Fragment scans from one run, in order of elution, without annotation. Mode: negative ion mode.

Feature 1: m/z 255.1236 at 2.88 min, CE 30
Top, over 60%: m/z 75.0054 255.1229

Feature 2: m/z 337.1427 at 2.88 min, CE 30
Top, over 60%: m/z 54.4863 67.2221 81.2352 84.9608 98.2188 133.0437 160.7749

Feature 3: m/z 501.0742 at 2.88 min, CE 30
Top, over 60%: m/z 59.0139 199.1709 284.9774 353.0386 501.0717
High, 25 to 60%: m/z 113.1131 116.1435

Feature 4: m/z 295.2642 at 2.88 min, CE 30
Top, over 60%: m/z 295.2652
High, 25 to 60%: m/z 295.2282

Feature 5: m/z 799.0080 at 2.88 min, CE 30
Top, over 60%: m/z 88.3344 150.3109 152.5370 195.3018 215.7267 468.3215

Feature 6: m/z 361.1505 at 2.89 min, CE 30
Top, over 60%: m/z 301.1660
High, 25 to 60%: m/z 59.0138
Low, up to 5%: m/z 217.0723 302.1681

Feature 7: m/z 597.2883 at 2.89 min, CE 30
Top, over 60%: m/z 72.7470 76.3916 81.4722 93.2895 99.6614 123.4986 148.3700 171.1302 265.2278

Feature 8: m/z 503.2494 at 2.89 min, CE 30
Top, over 60%: m/z 59.0139 305.2475 306.2525
High, 25 to 60%: m/z 53.9932 97.0663 99.0453 112.9863 113.0610 289.0105 354.8369

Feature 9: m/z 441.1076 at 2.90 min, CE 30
Top, over 60%: m/z 396.2980 425.0768
High, 25 to 60%: m/z 59.0139 397.3031
Mid, 5 to 25%: m/z 120.0958 225.0070 339.2309 357.0161 396.4478

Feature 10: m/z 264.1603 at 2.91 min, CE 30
Top, over 60%: m/z 264.1604
Mid, 5 to 25%: m/z 55.9376 55.9472 178.0092

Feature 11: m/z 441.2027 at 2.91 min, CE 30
Top, over 60%: m/z 441.2042
High, 25 to 60%: m/z 425.0767
Mid, 5 to 25%: m/z 59.0139 396.3015 397.3028
Low, up to 5%: m/z 101.1160 293.0684 340.2341

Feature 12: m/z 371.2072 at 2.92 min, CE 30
Top, over 60%: m/z 59.0139
High, 25 to 60%: m/z 57.0808 62.0206 66.0054 87.0091 222.8277 273.1860

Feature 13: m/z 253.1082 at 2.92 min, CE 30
Top, over 60%: m/z 209.1559
High, 25 to 60%: m/z 171.1022 206.9573

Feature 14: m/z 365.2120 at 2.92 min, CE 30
Top, over 60%: m/z 365.2119
Mid, 5 to 25%: m/z 63.1441 89.9510 102.4087 115.3838 180.2581 196.6955 305.1673

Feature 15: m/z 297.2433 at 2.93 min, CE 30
Top, over 60%: m/z 297.2435
Low, up to 5%: m/z 215.0912

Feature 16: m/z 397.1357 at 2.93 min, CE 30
Top, over 60%: m/z 225.0078
Mid, 5 to 25%: m/z 59.0140 78.0992 145.9312 326.3695

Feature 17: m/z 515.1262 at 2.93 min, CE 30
Top, over 60%: m/z 61.9883
High, 25 to 60%: m/z 59.0139
Mid, 5 to 25%: m/z 213.1500 221.0020 225.0074

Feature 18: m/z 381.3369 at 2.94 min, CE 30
Top, over 60%: m/z 381.3397
High, 25 to 60%: m/z 59.0139 217.0033
Mid, 5 to 25%: m/z 74.9813 289.1842 298.8035

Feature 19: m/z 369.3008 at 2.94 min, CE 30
Top, over 60%: m/z 369.3036
High, 25 to 60%: m/z 59.0139
Mid, 5 to 25%: m/z 84.0562 112.0444 351.2894

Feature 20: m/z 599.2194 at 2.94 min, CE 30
Top, over 60%: m/z 145.0511 297.2444
High, 25 to 60%: m/z 87.0092 269.7919

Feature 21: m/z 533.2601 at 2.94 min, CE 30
Top, over 60%: m/z 59.0139 64.0430 79.7560 111.4502 199.3923 248.7317 258.4763

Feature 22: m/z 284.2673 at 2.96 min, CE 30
Top, over 60%: m/z 284.2671
Mid, 5 to 25%: m/z 50.9755 59.0139 87.0090

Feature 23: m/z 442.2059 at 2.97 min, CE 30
Top, over 60%: m/z 442.2062
Mid, 5 to 25%: m/z 59.0140 61.9883 121.0300 151.1197

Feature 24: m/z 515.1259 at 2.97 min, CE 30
Top, over 60%: m/z 59.0139 61.9885 213.1504 220.1468 407.9003

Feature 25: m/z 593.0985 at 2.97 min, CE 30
Top, over 60%: m/z 133.0419 181.0582 244.2648 489.5669 533.3855 557.6481

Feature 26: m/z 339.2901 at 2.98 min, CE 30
Top, over 60%: m/z 339.2904
Low, up to 5%: m/z 137.0507

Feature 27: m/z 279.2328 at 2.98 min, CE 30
Top, over 60%: m/z 279.2330
Mid, 5 to 25%: m/z 110.1468 171.3165

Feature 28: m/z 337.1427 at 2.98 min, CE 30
Top, over 60%: m/z 59.1619 63.2948 255.1983 255.2318

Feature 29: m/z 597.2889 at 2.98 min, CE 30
Top, over 60%: m/z 111.6883 129.3050 129.4904 188.8635 438.0008

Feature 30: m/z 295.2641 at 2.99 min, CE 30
Top, over 60%: m/z 295.2650
Mid, 5 to 25%: m/z 250.9921

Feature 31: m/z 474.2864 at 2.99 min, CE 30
Top, over 60%: m/z 474.2863
Low, up to 5%: m/z 59.0137 123.0003 202.0032

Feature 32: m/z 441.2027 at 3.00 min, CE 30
Top, over 60%: m/z 441.2043
Mid, 5 to 25%: m/z 59.0138 396.2981 397.3017
Low, up to 5%: m/z 55.9085 57.0342 121.8494 295.7225

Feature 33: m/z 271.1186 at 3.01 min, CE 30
Top, over 60%: m/z 271.1204
High, 25 to 60%: m/z 59.0138 87.0086 93.0523 206.8504

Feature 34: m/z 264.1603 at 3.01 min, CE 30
Top, over 60%: m/z 264.1603
Mid, 5 to 25%: m/z 52.3236 101.5453 232.5048

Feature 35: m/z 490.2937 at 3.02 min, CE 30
Top, over 60%: m/z 293.2492
High, 25 to 60%: m/z 61.9884
Mid, 5 to 25%: m/z 54.1155 58.1114 59.0140 67.1637 72.1375 76.5271

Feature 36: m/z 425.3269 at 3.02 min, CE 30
Top, over 60%: m/z 150.9889 425.3275
High, 25 to 60%: m/z 81.9609 121.0296 266.2786 271.0794 365.1651 398.1773

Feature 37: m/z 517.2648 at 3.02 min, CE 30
Top, over 60%: m/z 59.0142 87.9131 181.9863 204.2407

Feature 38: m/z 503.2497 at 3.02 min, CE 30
Top, over 60%: m/z 59.0139 306.2531
High, 25 to 60%: m/z 112.9860 429.8214

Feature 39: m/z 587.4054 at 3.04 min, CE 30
Top, over 60%: m/z 288.2925
Mid, 5 to 25%: m/z 513.3711
Low, up to 5%: m/z 79.7334 145.4477

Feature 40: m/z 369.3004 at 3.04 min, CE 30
Top, over 60%: m/z 369.3041
High, 25 to 60%: m/z 59.0138
Mid, 5 to 25%: m/z 92.8947 202.1303 348.8386 351.2938

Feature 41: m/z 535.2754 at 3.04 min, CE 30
Top, over 60%: m/z 281.2487
Mid, 5 to 25%: m/z 61.9883 73.9710 209.9786 390.7405

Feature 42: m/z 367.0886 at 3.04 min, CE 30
Top, over 60%: m/z 367.0898
Mid, 5 to 25%: m/z 247.7347

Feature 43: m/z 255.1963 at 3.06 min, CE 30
Top, over 60%: m/z 255.1966
Mid, 5 to 25%: m/z 87.0081

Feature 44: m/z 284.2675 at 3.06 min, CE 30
Top, over 60%: m/z 284.2681
Mid, 5 to 25%: m/z 60.9002 168.0823

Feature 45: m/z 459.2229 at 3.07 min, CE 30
Top, over 60%: m/z 59.0139 459.2289
High, 25 to 60%: m/z 213.0992 337.0086

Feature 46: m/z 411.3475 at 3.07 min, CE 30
Top, over 60%: m/z 59.0139 89.9322 125.9156

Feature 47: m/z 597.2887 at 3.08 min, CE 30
Top, over 60%: m/z 67.0705 78.9177 110.1071 111.0965 158.1094 238.1525 241.0607 268.8043 383.3512 457.1358

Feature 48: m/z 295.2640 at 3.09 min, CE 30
Top, over 60%: m/z 295.2651
Mid, 5 to 25%: m/z 168.7558

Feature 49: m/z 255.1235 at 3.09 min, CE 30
Top, over 60%: m/z 87.0087

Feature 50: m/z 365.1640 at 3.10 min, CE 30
Top, over 60%: m/z 150.9887
Mid, 5 to 25%: m/z 74.0302 352.4174

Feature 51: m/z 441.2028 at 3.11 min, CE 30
Top, over 60%: m/z 441.2038
Low, up to 5%: m/z 59.0139 81.0344 135.1265 221.9434 396.2979

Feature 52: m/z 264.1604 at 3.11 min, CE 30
Top, over 60%: m/z 264.1611
Mid, 5 to 25%: m/z 78.0061 144.8829 202.2191

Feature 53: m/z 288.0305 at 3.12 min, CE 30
Top, over 60%: m/z 59.0138
Mid, 5 to 25%: m/z 185.9615 203.9733 227.9727

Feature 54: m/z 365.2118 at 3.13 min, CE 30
Top, over 60%: m/z 150.9891 365.2134
Mid, 5 to 25%: m/z 80.0881 153.9619 153.9778 193.9036

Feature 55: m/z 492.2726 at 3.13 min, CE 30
Top, over 60%: m/z 267.2328
Mid, 5 to 25%: m/z 59.0137 61.9883 281.2481

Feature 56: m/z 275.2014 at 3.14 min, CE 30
Top, over 60%: m/z 275.1988
High, 25 to 60%: m/z 59.0139 87.0088
Mid, 5 to 25%: m/z 57.0629

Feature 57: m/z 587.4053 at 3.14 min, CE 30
Top, over 60%: m/z 288.2926
Mid, 5 to 25%: m/z 70.9940 84.0228 145.0521 161.8975 378.7009 455.0203 513.3627

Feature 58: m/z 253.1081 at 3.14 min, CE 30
Top, over 60%: m/z 209.1539
Mid, 5 to 25%: m/z 53.4061 69.3806 73.6639 79.3084 84.2460 84.8317 85.1302 102.7524

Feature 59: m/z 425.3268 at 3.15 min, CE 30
Top, over 60%: m/z 150.9889 425.3242
High, 25 to 60%: m/z 365.1652
Mid, 5 to 25%: m/z 50.2549

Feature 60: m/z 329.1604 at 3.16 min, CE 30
Top, over 60%: m/z 59.0139
High, 25 to 60%: m/z 53.0402 87.0088 120.0576 165.1794 329.1625

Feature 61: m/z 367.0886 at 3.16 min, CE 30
Top, over 60%: m/z 367.0890
Mid, 5 to 25%: m/z 150.9883 274.2192 312.3633 351.0578

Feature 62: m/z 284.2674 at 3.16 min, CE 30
Top, over 60%: m/z 284.2675
Mid, 5 to 25%: m/z 60.1201 70.7345 93.7729 95.4217 136.7869 161.6530 259.0798 281.8871

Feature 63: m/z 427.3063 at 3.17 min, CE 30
Top, over 60%: m/z 59.0138 367.0891
Mid, 5 to 25%: m/z 368.0907
Low, up to 5%: m/z 61.9885 120.1050 351.0546 358.9883

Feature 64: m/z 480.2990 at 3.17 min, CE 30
Top, over 60%: m/z 283.2549
High, 25 to 60%: m/z 255.2330 281.2494 282.2512
Mid, 5 to 25%: m/z 61.9883 283.2840

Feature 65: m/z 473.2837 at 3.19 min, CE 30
Top, over 60%: m/z 473.2826
Mid, 5 to 25%: m/z 59.0139 143.0716
Low, up to 5%: m/z 87.0087

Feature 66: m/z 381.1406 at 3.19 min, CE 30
Top, over 60%: m/z 159.0844
High, 25 to 60%: m/z 91.0218
Mid, 5 to 25%: m/z 81.0719 174.9921 212.9435 217.0049

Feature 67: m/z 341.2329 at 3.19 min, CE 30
Top, over 60%: m/z 59.0137 341.2312
High, 25 to 60%: m/z 276.1256

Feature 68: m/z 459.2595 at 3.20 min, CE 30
Top, over 60%: m/z 59.0139
High, 25 to 60%: m/z 61.9882 87.0084 172.1017 306.8388

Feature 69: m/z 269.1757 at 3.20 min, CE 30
Top, over 60%: m/z 269.1768
High, 25 to 60%: m/z 112.9843

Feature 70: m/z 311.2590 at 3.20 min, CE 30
Top, over 60%: m/z 311.2613
High, 25 to 60%: m/z 223.2072
Mid, 5 to 25%: m/z 136.8461

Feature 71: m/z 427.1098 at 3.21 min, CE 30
Top, over 60%: m/z 59.0138 367.0892
Mid, 5 to 25%: m/z 222.0890
Low, up to 5%: m/z 53.0499

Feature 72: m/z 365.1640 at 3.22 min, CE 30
Top, over 60%: m/z 150.9885
Mid, 5 to 25%: m/z 51.6829 249.7319 265.9861

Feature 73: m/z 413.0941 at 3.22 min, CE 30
Top, over 60%: m/z 59.0139
Mid, 5 to 25%: m/z 50.6169 124.5829 188.0593 222.3180 255.4762

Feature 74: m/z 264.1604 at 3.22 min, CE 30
Top, over 60%: m/z 264.1615
Mid, 5 to 25%: m/z 71.0861 103.1116 205.9608

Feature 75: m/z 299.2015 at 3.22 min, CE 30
Top, over 60%: m/z 299.2021
Mid, 5 to 25%: m/z 57.0346 59.0140 87.0089 217.0026
Low, up to 5%: m/z 166.0244

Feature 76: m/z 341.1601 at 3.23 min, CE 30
Top, over 60%: m/z 59.0138

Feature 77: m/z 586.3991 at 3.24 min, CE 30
Top, over 60%: m/z 288.2925
High, 25 to 60%: m/z 513.3697
Mid, 5 to 25%: m/z 224.0691 287.2862 512.3625
Low, up to 5%: m/z 168.0424 242.0800

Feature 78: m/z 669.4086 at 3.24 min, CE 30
Top, over 60%: m/z 141.0167
Low, up to 5%: m/z 107.3805 160.2267 164.7948 176.1669

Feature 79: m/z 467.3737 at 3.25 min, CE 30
Top, over 60%: m/z 467.3768
Mid, 5 to 25%: m/z 52.4471 60.4210 120.6314 122.5663 342.9845

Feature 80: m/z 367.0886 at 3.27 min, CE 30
Top, over 60%: m/z 367.0883
Mid, 5 to 25%: m/z 112.9040

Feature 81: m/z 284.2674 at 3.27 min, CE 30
Top, over 60%: m/z 284.2669
Mid, 5 to 25%: m/z 59.0139 147.3461 156.5071 161.7556 254.7184

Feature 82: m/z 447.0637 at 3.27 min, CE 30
Top, over 60%: m/z 225.0076
Mid, 5 to 25%: m/z 59.0138 73.0297 87.0085

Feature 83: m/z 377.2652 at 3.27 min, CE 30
Top, over 60%: m/z 61.9883
Mid, 5 to 25%: m/z 59.0140 85.0953 198.1365

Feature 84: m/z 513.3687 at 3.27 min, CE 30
Top, over 60%: m/z 288.2925
Mid, 5 to 25%: m/z 224.0690 513.3696
Low, up to 5%: m/z 57.0413 78.9591 168.0433 242.0799 289.2953

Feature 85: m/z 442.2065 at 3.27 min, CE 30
Top, over 60%: m/z 442.2068
Low, up to 5%: m/z 59.0142 84.3919 84.4152 208.4611

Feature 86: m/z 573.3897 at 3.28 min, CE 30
Top, over 60%: m/z 288.2930 513.3699
High, 25 to 60%: m/z 281.2492
Mid, 5 to 25%: m/z 110.8945 113.0617 289.2973 399.9420 537.4163

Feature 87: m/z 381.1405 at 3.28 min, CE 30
Top, over 60%: m/z 159.0844
High, 25 to 60%: m/z 91.0219
Low, up to 5%: m/z 299.2028

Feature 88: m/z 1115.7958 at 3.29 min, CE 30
Top, over 60%: m/z 288.2928 513.3691
Mid, 5 to 25%: m/z 224.0688 289.2974 514.3782
Low, up to 5%: m/z 192.2099 287.2889

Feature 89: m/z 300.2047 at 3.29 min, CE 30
Top, over 60%: m/z 300.2058
Mid, 5 to 25%: m/z 59.0139 61.9490 62.9413

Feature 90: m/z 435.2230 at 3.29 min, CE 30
Top, over 60%: m/z 59.0137 121.0287
High, 25 to 60%: m/z 97.0663 116.1375

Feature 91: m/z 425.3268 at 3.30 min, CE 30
Top, over 60%: m/z 425.3214
Mid, 5 to 25%: m/z 130.0624 136.9249 262.0322

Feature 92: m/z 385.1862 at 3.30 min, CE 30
Top, over 60%: m/z 59.0139
High, 25 to 60%: m/z 97.0660 291.2253

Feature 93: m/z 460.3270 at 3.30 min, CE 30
Top, over 60%: m/z 80.6787 101.9246 239.3079 252.1438 353.6404

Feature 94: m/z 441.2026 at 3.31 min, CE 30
Top, over 60%: m/z 441.2036
Mid, 5 to 25%: m/z 59.0139
Low, up to 5%: m/z 61.0139 425.0775

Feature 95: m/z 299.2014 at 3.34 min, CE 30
Top, over 60%: m/z 299.2015
Low, up to 5%: m/z 59.0138 87.0090 217.0031

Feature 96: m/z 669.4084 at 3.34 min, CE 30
Top, over 60%: m/z 141.0168
Low, up to 5%: m/z 120.8324 213.0813 340.2797 474.6503 513.3701 557.2234

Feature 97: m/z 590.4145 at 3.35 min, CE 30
Top, over 60%: m/z 289.2971
High, 25 to 60%: m/z 98.9818 115.0295 163.1494 170.8725 288.2924 290.3002 291.2984 334.0137

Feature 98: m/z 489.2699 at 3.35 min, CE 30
Top, over 60%: m/z 59.0137
High, 25 to 60%: m/z 63.9656 121.0294 133.9975 288.3021

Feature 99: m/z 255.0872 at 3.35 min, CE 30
Top, over 60%: m/z 100.9212

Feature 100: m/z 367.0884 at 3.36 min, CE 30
Top, over 60%: m/z 367.0885
Mid, 5 to 25%: m/z 70.9674 108.1162 351.0585

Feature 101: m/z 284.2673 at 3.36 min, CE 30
Top, over 60%: m/z 284.2672
Mid, 5 to 25%: m/z 162.1507 212.1060

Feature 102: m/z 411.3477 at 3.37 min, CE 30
Top, over 60%: m/z 59.0139
High, 25 to 60%: m/z 230.1410
Mid, 5 to 25%: m/z 93.9669

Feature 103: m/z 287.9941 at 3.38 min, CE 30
Top, over 60%: m/z 59.0138
Mid, 5 to 25%: m/z 203.9741 227.9733
Low, up to 5%: m/z 228.9809

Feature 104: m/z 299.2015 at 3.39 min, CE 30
Top, over 60%: m/z 59.0138 129.5756 290.1670

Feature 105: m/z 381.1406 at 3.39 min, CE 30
Top, over 60%: m/z 159.0847
High, 25 to 60%: m/z 91.0219
Mid, 5 to 25%: m/z 54.9225 54.9259 104.0282 127.0929
Low, up to 5%: m/z 250.1401

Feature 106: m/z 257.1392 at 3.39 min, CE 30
Top, over 60%: m/z 257.1412
High, 25 to 60%: m/z 87.0086 137.0614 153.0920 155.0721

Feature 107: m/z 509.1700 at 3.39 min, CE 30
Top, over 60%: m/z 493.1396
High, 25 to 60%: m/z 425.0767
Mid, 5 to 25%: m/z 61.9883 412.8384 509.1750

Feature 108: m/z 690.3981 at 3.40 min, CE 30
Top, over 60%: m/z 141.0558 267.2339
High, 25 to 60%: m/z 179.1584 281.2480 445.2567

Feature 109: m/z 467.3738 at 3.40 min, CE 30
Top, over 60%: m/z 467.3768
Mid, 5 to 25%: m/z 90.0462 201.0700 260.2640 270.2511

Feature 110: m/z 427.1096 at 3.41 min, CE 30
Top, over 60%: m/z 59.0138 367.0891
Mid, 5 to 25%: m/z 351.0594

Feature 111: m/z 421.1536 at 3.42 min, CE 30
Top, over 60%: m/z 59.0137 361.1330
Mid, 5 to 25%: m/z 57.0346 62.8386 76.3900 82.7621 94.5784 101.3233

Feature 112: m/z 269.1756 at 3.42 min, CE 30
Top, over 60%: m/z 269.1775
High, 25 to 60%: m/z 72.9929

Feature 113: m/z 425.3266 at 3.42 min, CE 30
Top, over 60%: m/z 425.3214
Mid, 5 to 25%: m/z 55.9760 211.8717 220.0363 323.9926

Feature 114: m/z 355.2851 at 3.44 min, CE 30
Top, over 60%: m/z 355.2820
High, 25 to 60%: m/z 59.0138
Mid, 5 to 25%: m/z 124.0725

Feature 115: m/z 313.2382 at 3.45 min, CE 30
Top, over 60%: m/z 59.0139 313.2375
High, 25 to 60%: m/z 91.0224 295.2307
Mid, 5 to 25%: m/z 101.9972

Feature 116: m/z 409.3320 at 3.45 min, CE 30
Top, over 60%: m/z 86.6622 130.0565 139.2492 180.5421

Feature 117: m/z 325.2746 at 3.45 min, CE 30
Top, over 60%: m/z 325.2786
High, 25 to 60%: m/z 281.2140
Mid, 5 to 25%: m/z 281.2489

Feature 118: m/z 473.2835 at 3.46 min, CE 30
Top, over 60%: m/z 473.2821
Mid, 5 to 25%: m/z 59.0138
Low, up to 5%: m/z 61.9881 200.0657

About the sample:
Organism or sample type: Caenorhabditis elegans
MS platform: Thermo Orbitrap ID-X Tribrid
Time: day 1 adult
Genotype: osm-8(dr170) mutant
Medium: NGM plates with OP50, 51 mM NaCl
Material: whole worms (day 1 adults)
Method: negative mode lipidomics, C18
Run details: sample source: C.Elegans tissue
Study: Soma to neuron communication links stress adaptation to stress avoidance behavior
